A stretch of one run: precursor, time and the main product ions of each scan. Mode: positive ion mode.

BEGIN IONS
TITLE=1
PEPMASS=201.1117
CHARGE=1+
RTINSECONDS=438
101.043 4
111.069 33
129.046 95
147.049 8
155.039 4
157.061 4
165.065 3
168.994 7
183.072 100
END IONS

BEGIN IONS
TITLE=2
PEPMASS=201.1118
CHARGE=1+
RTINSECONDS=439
101.110 4
111.089 29
129.080 94
147.083 6
157.032 3
165.110 3
169.059 7
183.107 100
END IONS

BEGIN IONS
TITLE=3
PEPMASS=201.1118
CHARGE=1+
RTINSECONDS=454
101.126 4
111.109 29
129.104 95
147.069 7
155.057 5
156.991 4
169.010 9
173.098 3
183.095 100
END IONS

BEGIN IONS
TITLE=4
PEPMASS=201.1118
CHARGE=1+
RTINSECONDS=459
101.117 4
111.106 29
129.104 96
147.096 6
155.070 5
157.032 5
169.022 9
173.132 4
183.132 100
END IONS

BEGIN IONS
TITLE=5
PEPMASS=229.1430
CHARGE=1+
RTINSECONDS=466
111.094 6
129.103 33
141.109 5
147.069 38
193.123 10
211.178 100
END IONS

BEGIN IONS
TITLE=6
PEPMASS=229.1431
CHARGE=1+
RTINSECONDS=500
101.093 3
111.060 7
129.103 34
141.100 5
147.094 40
193.111 9
197.058 3
211.131 100
END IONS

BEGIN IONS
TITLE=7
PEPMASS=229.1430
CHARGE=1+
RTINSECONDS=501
83.110 5
111.092 7
129.101 32
141.185 4
147.079 42
193.115 12
211.143 100
END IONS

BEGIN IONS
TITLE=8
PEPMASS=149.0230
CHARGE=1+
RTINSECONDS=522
93.101 3
107.119 11
117.051 24
119.058 4
121.012 100
131.086 9
END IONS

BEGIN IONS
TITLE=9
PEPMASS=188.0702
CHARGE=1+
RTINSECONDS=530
144.334 33
146.175 100
146.782 42
170.061 10
END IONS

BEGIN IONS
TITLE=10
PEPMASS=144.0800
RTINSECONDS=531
84.113 85
99.020 30
100.003 28
100.988 53
112.149 98
115.037 16
116.099 64
117.076 62
126.119 67
127.069 100
END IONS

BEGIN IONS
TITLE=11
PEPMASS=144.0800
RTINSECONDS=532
84.090 23
99.056 32
99.937 16
101.044 47
102.090 8
112.048 52
113.042 6
116.097 34
126.043 23
127.171 100
END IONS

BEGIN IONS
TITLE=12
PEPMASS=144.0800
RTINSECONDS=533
98.101 27
99.122 37
100.013 9
101.034 19
108.959 8
112.128 38
113.088 13
115.114 8
126.158 34
127.124 100
END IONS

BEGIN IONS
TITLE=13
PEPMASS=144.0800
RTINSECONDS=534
84.110 13
99.134 17
100.056 9
101.110 19
112.049 30
115.099 6
116.150 24
117.087 100
118.093 10
127.145 94
END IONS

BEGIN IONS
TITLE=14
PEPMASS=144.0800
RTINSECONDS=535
56.068 4
97.021 9
101.073 35
103.088 10
111.126 18
118.087 5
127.060 100
END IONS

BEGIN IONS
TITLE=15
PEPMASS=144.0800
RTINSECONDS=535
84.087 11
98.107 35
99.115 57
101.067 10
102.017 11
113.058 14
117.040 96
126.101 21
126.974 100
128.148 15
END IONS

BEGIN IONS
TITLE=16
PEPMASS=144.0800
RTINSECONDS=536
58.000 6
84.117 18
85.090 3
99.049 19
101.046 32
112.081 20
116.045 14
126.116 14
127.094 100
END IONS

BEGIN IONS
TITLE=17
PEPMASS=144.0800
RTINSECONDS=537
98.117 10
99.094 23
100.093 6
101.117 16
111.077 4
115.103 4
116.127 10
127.120 100
129.173 5
END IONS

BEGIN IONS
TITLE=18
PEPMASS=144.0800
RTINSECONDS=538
98.087 17
99.127 49
101.135 17
102.108 7
113.103 3
126.060 14
127.058 100
END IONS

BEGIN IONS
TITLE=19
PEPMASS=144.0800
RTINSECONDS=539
84.045 14
99.028 23
101.039 21
102.074 5
111.086 5
112.056 36
116.083 9
117.139 9
125.993 12
127.044 100
END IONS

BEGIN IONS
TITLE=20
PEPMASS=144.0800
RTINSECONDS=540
98.096 24
99.046 37
100.068 6
101.025 17
102.136 6
112.132 36
115.027 8
116.060 17
126.079 20
127.073 100
END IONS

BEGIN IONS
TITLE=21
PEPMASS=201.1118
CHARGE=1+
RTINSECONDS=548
101.129 4
111.076 26
129.101 85
147.079 7
155.052 3
157.035 6
169.109 7
173.191 4
183.123 100
186.169 6
END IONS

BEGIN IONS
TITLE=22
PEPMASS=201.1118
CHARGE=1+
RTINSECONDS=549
111.088 23
129.095 82
147.183 8
155.049 6
156.999 6
169.026 7
173.101 5
183.111 100
186.095 7
END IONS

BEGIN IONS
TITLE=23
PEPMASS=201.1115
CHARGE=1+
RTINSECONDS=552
101.101 4
111.082 25
129.067 85
147.057 7
155.010 5
157.085 4
169.031 5
173.150 5
183.094 100
186.116 5
END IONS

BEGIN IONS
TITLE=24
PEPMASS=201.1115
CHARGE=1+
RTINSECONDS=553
111.085 29
129.098 91
147.146 7
155.056 6
157.028 7
169.051 8
171.056 4
173.071 4
183.100 100
186.134 5
END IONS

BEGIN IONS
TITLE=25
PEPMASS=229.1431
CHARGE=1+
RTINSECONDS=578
111.124 6
129.103 36
141.118 4
147.111 42
181.152 15
185.195 3
193.121 11
197.064 6
201.109 4
211.148 100
END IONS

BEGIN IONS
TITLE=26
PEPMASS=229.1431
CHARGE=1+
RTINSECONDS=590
129.102 36
141.092 4
147.098 40
185.186 3
187.139 3
193.157 11
197.058 7
201.068 3
211.176 100
END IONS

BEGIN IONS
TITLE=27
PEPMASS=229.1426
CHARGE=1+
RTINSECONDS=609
83.091 5
111.096 7
129.101 33
141.084 5
147.067 40
187.133 6
193.113 9
197.125 8
202.101 4
211.150 100
END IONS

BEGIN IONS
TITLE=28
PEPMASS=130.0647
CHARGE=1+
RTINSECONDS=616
57.041 8
74.057 100
84.056 92
85.022 26
86.996 86
98.077 18
99.092 8
100.125 9
101.069 12
112.078 42
END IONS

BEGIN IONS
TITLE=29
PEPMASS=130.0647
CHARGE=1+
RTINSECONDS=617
74.057 100
84.077 98
85.061 14
86.053 15
87.061 80
100.073 13
101.115 12
102.111 28
103.091 15
113.127 14
END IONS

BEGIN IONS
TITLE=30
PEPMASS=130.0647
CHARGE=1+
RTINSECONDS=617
74.086 100
84.093 74
85.096 13
86.093 15
86.997 65
98.133 17
101.120 13
102.101 17
103.071 14
112.059 26
END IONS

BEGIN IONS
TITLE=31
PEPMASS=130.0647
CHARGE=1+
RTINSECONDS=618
74.089 100
84.077 98
85.090 13
86.060 17
86.962 84
99.118 11
100.991 11
103.038 20
112.064 39
113.000 14
END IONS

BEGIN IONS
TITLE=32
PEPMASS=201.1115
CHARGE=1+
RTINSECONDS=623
111.104 24
129.086 79
144.993 3
147.080 6
169.053 6
173.086 4
183.105 100
END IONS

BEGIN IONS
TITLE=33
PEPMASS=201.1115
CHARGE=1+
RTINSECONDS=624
101.096 3
111.110 28
129.098 90
145.089 3
147.094 7
159.122 4
169.082 5
173.205 4
183.081 100
END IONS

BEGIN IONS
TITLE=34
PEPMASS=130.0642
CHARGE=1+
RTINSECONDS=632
85.067 23
86.074 27
87.030 100
91.079 8
94.968 8
98.117 41
99.010 13
101.087 14
110.031 7
113.114 27
END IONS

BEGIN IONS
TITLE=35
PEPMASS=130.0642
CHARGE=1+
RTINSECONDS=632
87.048 100
97.006 4
102.130 99
103.085 8
113.115 54
117.122 9
END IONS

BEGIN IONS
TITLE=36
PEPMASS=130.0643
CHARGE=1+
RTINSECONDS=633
85.054 33
87.034 100
87.952 14
99.074 22
100.111 5
102.126 42
103.070 9
110.121 7
112.046 25
112.957 27
END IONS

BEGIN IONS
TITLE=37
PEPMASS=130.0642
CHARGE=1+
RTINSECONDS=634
57.961 6
75.008 4
84.108 100
85.097 13
86.114 8
87.059 57
99.095 12
101.118 7
END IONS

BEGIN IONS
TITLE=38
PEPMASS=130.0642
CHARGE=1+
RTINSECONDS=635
74.086 12
84.056 100
85.050 12
86.014 16
87.075 66
98.090 16
99.118 6
100.039 7
112.047 35
113.112 31
END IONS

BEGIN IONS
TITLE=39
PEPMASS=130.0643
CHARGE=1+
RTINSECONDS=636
84.084 100
85.114 16
87.062 85
88.059 7
99.120 22
110.152 5
113.150 20
END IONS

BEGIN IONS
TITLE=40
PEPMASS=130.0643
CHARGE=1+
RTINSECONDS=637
58.052 5
74.107 16
84.088 100
85.074 18
86.091 21
87.062 82
91.080 7
99.082 11
99.959 7
112.139 22
END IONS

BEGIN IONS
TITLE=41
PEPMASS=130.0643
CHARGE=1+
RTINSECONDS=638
72.964 3
85.062 15
86.106 14
87.022 100
98.110 23
99.059 6
101.090 4
102.084 31
103.077 4
113.137 10
END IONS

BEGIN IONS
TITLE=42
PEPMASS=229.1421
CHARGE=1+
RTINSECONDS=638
83.082 5
88.119 4
111.107 5
129.101 35
147.040 47
187.140 11
193.103 9
197.111 7
201.076 5
211.122 100
END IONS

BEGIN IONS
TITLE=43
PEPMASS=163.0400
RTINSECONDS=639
107.111 14
131.025 17
132.014 3
133.098 100
134.087 8
135.101 19
145.147 4
149.086 11
END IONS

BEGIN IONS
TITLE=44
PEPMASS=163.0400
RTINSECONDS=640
89.096 3
107.105 12
121.151 4
131.062 19
131.958 4
133.050 100
134.013 9
135.054 19
145.071 4
149.140 7
END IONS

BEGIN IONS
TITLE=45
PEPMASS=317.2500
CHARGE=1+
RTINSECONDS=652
155.162 20
156.142 6
257.218 100
258.246 43
END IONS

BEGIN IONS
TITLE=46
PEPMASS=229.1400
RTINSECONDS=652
83.101 5
111.138 8
129.031 35
147.080 39
183.121 6
187.127 11
193.049 6
197.079 12
201.135 7
211.122 100
END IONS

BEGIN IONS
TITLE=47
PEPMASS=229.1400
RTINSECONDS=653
111.108 6
129.068 33
147.071 45
169.113 6
187.076 11
193.214 10
197.100 10
201.105 5
211.098 100
212.135 7
END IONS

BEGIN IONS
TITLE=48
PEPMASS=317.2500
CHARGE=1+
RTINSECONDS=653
155.158 21
156.169 5
257.249 100
258.224 45
END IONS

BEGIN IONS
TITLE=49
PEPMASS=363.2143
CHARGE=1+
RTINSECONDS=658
121.098 11
241.169 9
267.241 27
269.239 14
281.238 16
291.261 15
297.270 22
309.268 57
327.294 100
345.265 53
END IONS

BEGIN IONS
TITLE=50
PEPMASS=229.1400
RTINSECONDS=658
111.117 8
129.128 39
147.061 47
187.111 12
193.119 10
197.235 8
201.212 11
211.141 100
212.186 6
214.139 7
END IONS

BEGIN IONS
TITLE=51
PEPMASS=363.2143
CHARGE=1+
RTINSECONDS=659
121.122 10
251.249 9
267.317 27
269.295 18
281.282 17
291.315 16
297.330 22
309.314 60
327.343 100
345.305 53
END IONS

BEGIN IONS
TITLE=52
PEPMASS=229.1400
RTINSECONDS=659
111.107 9
129.095 35
147.103 47
183.150 6
187.163 13
193.123 9
197.095 12
201.144 11
211.157 100
214.082 5
END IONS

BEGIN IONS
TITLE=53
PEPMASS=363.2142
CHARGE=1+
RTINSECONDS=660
121.127 11
251.207 9
267.272 28
269.278 15
281.271 16
291.286 16
297.264 21
309.300 58
327.311 100
345.260 51
END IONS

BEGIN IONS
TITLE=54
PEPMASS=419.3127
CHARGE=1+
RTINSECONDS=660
127.140 38
149.033 16
275.157 100
293.249 40
359.325 6
383.239 5
387.190 5
391.286 9
401.332 31
402.237 8
END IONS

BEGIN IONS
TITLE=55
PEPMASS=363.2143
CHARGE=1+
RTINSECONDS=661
121.113 11
241.238 8
267.292 26
269.305 15
281.293 16
291.288 17
297.284 20
309.322 61
327.338 100
345.363 56
END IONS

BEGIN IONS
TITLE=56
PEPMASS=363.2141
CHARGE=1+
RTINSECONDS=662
121.106 10
249.248 9
267.286 27
269.267 14
281.256 16
291.287 15
297.328 22
309.306 60
327.332 100
345.330 56
END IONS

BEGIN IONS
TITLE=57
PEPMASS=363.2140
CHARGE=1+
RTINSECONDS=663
121.115 10
249.234 9
267.260 26
269.261 14
281.294 16
291.294 18
297.292 21
309.302 60
327.331 100
345.333 58
END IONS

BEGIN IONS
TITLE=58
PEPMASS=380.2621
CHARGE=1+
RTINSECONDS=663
121.032 3
139.054 7
153.042 5
167.057 20
181.074 11
209.124 22
210.098 100
279.225 17
280.233 23
END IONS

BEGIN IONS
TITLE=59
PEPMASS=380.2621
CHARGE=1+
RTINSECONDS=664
139.004 7
153.046 5
167.048 17
181.075 10
209.110 22
210.071 100
279.210 15
280.232 22
END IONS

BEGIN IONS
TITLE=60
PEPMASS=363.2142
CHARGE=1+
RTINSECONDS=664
121.099 10
251.192 8
267.245 27
269.267 14
281.268 16
291.268 16
297.273 23
309.305 63
327.305 100
345.308 55
END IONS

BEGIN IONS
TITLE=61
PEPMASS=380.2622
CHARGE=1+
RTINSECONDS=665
139.017 7
153.033 5
167.031 16
181.052 9
209.073 21
210.073 100
279.241 15
280.253 21
END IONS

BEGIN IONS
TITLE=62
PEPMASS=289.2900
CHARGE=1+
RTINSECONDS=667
106.132 100
107.101 4
END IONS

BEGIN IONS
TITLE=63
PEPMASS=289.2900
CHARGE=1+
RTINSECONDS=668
163.094 29
202.259 28
228.187 27
257.140 100
259.071 43
260.320 45
261.183 39
273.337 49
274.218 37
287.313 33
END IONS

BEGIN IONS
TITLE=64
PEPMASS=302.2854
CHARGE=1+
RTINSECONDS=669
104.108 12
132.102 38
173.138 13
183.184 19
201.157 100
202.158 35
240.282 66
241.262 33
246.273 17
285.240 58
END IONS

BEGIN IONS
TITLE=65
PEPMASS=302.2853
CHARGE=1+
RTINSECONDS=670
104.090 12
132.098 41
173.163 13
183.160 23
201.159 100
202.157 37
240.283 38
241.292 19
246.252 18
285.274 45
END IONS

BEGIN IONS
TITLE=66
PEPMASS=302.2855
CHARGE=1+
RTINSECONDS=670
104.092 17
132.091 52
173.110 13
183.123 19
201.145 100
202.124 41
240.285 19
241.266 11
246.266 18
285.234 28
END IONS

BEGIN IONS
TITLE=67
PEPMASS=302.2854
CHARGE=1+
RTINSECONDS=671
104.105 23
131.100 16
132.088 71
173.166 12
183.138 21
201.123 100
202.162 42
240.304 15
246.268 16
285.250 19
END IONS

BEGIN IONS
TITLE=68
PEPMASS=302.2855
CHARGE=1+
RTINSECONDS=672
104.082 31
131.089 23
132.096 98
158.138 12
176.128 12
183.133 20
201.144 100
202.120 47
246.238 17
285.288 15
END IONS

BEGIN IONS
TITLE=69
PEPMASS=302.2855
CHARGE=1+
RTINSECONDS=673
104.096 32
131.132 24
132.101 100
158.159 15
173.143 14
183.184 21
201.197 98
202.162 43
246.261 17
285.308 14
END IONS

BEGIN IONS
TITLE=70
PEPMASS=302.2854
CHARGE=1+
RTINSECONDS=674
104.093 35
131.142 29
132.105 96
158.175 15
173.223 13
183.190 20
201.152 100
202.166 44
246.280 19
285.305 15
END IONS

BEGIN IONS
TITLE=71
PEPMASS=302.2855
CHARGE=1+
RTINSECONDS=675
104.100 34
131.140 24
132.121 97
158.147 17
173.154 14
183.143 22
201.160 100
202.155 45
246.264 19
285.284 18
END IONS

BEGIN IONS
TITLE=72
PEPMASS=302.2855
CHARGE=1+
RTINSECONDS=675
104.116 29
131.155 24
132.127 90
158.177 12
173.186 12
176.180 11
183.171 20
201.164 100
202.172 43
285.305 13
END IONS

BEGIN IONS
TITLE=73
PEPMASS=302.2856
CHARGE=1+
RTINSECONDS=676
103.123 14
104.124 30
131.167 23
132.149 95
158.181 16
173.162 12
183.158 24
201.184 100
202.207 44
246.306 19
END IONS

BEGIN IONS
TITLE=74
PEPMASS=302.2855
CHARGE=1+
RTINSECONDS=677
103.102 13
104.097 31
131.115 24
132.101 91
158.151 14
173.127 12
183.127 19
201.156 100
202.155 46
246.247 16
END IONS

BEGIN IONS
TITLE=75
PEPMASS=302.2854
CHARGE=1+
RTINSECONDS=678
103.103 12
104.098 30
131.104 26
132.080 100
158.129 16
173.139 13
183.160 20
201.151 87
202.165 39
246.261 17
END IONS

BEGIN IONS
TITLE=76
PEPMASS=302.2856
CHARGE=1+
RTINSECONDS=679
103.137 13
104.124 33
131.117 25
132.121 100
158.166 16
176.158 12
183.160 19
201.190 84
202.178 41
246.296 16
END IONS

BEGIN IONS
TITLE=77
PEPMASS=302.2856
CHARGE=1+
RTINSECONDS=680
103.108 13
104.095 32
131.129 25
132.123 100
158.150 13
176.176 13
183.169 17
201.156 76
202.194 36
246.271 15
END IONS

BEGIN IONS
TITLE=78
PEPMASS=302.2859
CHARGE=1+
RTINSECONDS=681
103.107 13
104.114 30
131.128 25
132.129 100
158.125 16
176.159 12
183.166 18
201.144 81
202.163 38
246.294 16
END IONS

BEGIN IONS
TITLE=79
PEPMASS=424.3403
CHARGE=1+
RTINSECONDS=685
147.148 25
161.177 33
165.139 24
175.138 37
179.123 28
189.125 32
245.262 100
255.206 23
263.272 67
365.309 28
END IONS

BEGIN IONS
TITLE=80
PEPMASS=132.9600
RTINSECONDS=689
86.987 4
88.940 100
89.969 4
101.061 23
105.028 10
END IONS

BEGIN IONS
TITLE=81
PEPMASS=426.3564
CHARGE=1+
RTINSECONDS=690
157.045 12
241.181 15
247.287 32
255.193 23
265.333 52
269.212 29
283.265 36
297.288 32
311.326 25
367.339 100
END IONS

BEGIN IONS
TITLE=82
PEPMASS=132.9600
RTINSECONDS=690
86.913 6
88.938 100
101.015 23
105.129 11
END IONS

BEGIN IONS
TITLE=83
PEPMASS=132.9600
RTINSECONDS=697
86.956 6
88.936 100
100.990 30
105.083 10
END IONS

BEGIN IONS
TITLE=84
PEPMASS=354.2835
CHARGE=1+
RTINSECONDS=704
103.133 100
175.095 87
337.288 22
END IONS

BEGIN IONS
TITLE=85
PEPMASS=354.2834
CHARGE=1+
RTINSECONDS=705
103.104 100
175.077 88
337.324 20
END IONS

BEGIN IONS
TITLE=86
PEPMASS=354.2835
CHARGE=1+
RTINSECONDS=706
103.123 100
175.113 94
337.219 26
END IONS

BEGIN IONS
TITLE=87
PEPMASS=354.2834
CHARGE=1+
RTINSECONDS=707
103.133 100
175.118 95
337.313 26
END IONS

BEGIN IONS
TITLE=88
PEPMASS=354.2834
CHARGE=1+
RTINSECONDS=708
175.135 100
337.247 31
END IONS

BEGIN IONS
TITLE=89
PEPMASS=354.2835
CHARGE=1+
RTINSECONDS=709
103.104 100
175.095 90
336.730 6
337.369 23
END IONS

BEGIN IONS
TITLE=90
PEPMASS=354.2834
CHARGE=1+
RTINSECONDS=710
103.102 100
175.095 91
337.342 22
END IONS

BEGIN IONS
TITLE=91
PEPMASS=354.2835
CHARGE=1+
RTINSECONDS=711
103.125 100
175.136 87
337.243 29
END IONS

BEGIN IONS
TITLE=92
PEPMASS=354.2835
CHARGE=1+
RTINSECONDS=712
103.112 100
175.109 88
337.165 27
END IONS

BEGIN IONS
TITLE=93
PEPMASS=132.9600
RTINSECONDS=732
87.023 10
88.960 100
100.990 50
105.092 6
END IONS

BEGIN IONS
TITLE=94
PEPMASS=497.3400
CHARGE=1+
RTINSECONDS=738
185.205 5
478.734 100
END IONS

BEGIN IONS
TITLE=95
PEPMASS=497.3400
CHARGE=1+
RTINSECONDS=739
185.148 3
478.690 100
END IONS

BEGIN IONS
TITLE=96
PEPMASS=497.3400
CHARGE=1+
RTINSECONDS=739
184.238 48
478.658 100
479.413 23
END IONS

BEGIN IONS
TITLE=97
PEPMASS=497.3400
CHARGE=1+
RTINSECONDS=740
478.651 100
479.397 25
END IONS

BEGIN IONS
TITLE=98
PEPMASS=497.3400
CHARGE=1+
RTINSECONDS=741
184.126 91
185.096 7
479.431 100
END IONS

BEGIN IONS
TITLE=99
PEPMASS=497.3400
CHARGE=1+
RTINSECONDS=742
184.115 100
185.100 8
479.398 86
480.040 4
END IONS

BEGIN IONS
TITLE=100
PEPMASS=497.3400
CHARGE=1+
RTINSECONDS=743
184.099 100
185.080 8
479.415 95
END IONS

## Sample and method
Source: Homo sapiens
Acquired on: LTQ Orbitrap Velos (Thermo Scientific)
Material: maternal plasma
Study: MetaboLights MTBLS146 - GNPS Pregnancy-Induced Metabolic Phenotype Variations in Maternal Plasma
